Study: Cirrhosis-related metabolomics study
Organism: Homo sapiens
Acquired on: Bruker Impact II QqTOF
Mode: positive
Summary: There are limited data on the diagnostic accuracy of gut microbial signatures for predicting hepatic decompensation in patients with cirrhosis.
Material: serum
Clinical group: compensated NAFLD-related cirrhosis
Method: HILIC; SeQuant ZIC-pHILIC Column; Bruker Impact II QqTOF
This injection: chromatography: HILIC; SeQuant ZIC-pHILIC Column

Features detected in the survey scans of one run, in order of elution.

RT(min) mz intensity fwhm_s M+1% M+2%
7.68 259.092 4.0e3 22 - -
7.68 178.085 3.6e3 15 - -
7.73 158.117 9.9e3 17 9 -
7.78 244.133 3.4e3 28 - -
7.83 172.096 6.2e3 18 13 -
7.87 132.101 1.8e4 12 9 -
7.87 114.055 8.3e3 15 - -
7.88 328.140 3.5e3 35 22 -
7.98 144.101 2.8e4 15 8 -
7.98 130.086 6.2e3 12 - -
8.03 597.316 2.8e3 20 43 -
8.07 187.070 6.2e4 17 11 1
8.07 373.136 1.0e4 14 25 -
8.17 118.086 1.2e6 17 6 1
8.17 235.164 1.2e5 11 13 2
8.17 352.244 6.7e3 11 - -
8.26 245.076 6.1e3 10 - -
8.26 209.054 2.8e3 10 - -
8.34 130.086 2.1e4 12 9 -
8.34 258.108 7.9e3 14 17 -
8.57 160.096 4.8e3 11 - -
8.61 138.054 7.8e3 11 9 -
8.64 160.132 2.7e3 22 - -
8.74 146.080 4.6e4 12 - -
8.74 104.071 3.0e4 12 7 -
8.83 168.068 3.3e3 36 - -
8.88 576.329 3.3e3 15 41 -
8.88 600.330 2.9e3 15 - -
8.93 166.085 1.1e6 15 10 1
8.93 120.080 5.9e5 18 9 -
8.93 149.058 2.9e4 15 9 -
8.93 131.048 1.4e4 15 8 -
8.93 103.054 1.4e4 18 12 -
8.93 331.165 4.5e3 12 - -
8.93 162.111 3.9e3 12 - -
8.98 229.154 7.9e3 18 13 -
8.98 107.049 4.3e3 15 - -
9.03 116.070 1.9e6 15 8 -
9.03 70.065 1.3e5 12 4 -
9.03 212.094 7.1e4 30 9 5
9.03 231.133 1.7e4 12 - -
9.03 327.158 1.4e4 15 16 -
9.03 138.051 8.9e3 9 - -
9.03 526.315 4.7e3 12 - -
9.03 550.314 3.2e3 12 - -
9.18 148.096 2.4e4 12 10 -
9.18 74.024 5.3e3 12 - -
9.18 484.183 2.6e3 12 - -
9.23 150.057 1.9e5 15 6 5
9.23 133.031 4.6e4 15 6 5
9.23 104.053 3.4e4 15 - -
9.23 341.175 6.2e3 12 16 -
9.23 102.055 4.3e3 12 - -
9.23 542.344 3.0e3 21 - -
9.28 132.101 1.4e6 21 7 1
9.28 130.085 7.0e5 12 6 1
9.28 86.096 6.3e5 21 6 -
9.28 84.081 2.0e4 12 - -
9.28 312.165 1.4e4 21 - -
9.28 498.199 1.3e4 12 21 -
9.28 119.016 1.2e4 12 - -
9.28 310.149 3.9e3 12 - -
9.28 566.345 3.6e3 18 - -
9.28 500.214 3.5e3 15 28 -
9.28 497.202 3.4e3 12 - -
9.28 136.042 3.2e3 12 - -
9.33 189.122 1.7e4 12 - -
9.38 209.091 2.9e4 15 10 -
9.38 223.092 2.1e4 12 10 9
9.38 354.187 1.1e4 12 - -
9.38 703.575 1.1e4 42 47 19
9.38 192.065 1.1e4 15 16 -
9.38 758.569 9.1e3 39 50 -
9.38 760.581 4.2e3 39 43 -
9.38 786.598 3.7e3 33 74 27
9.38 114.054 3.6e3 18 - -
9.38 94.065 3.5e3 12 - -
9.38 784.583 2.6e3 36 51 -
9.43 175.107 5.7e4 12 - -
9.43 129.101 3.0e3 12 - -
9.43 313.168 2.7e3 21 - -
9.48 118.086 1.3e6 12 6 -
9.48 72.081 3.8e5 12 5 -
9.48 258.110 5.6e4 12 11 -
9.48 585.271 1.1e4 12 37 -
9.48 370.295 5.0e3 12 - -
9.48 146.080 3.3e3 12 - -
9.53 162.111 1.4e6 9 - -
9.53 182.080 6.1e5 9 10 -
9.53 205.096 5.3e5 9 11 -
9.53 114.066 4.5e5 9 - -
9.53 188.069 3.1e5 9 12 -
9.53 246.206 1.5e5 9 - -
9.53 165.053 1.1e5 9 - -
9.53 136.075 8.0e4 9 10 -
9.53 123.043 2.1e4 9 - -
9.53 147.044 1.2e4 12 - -
9.53 362.145 1.2e4 9 - -
9.53 119.049 7.9e3 9 - -
9.53 103.039 2.8e3 12 - -
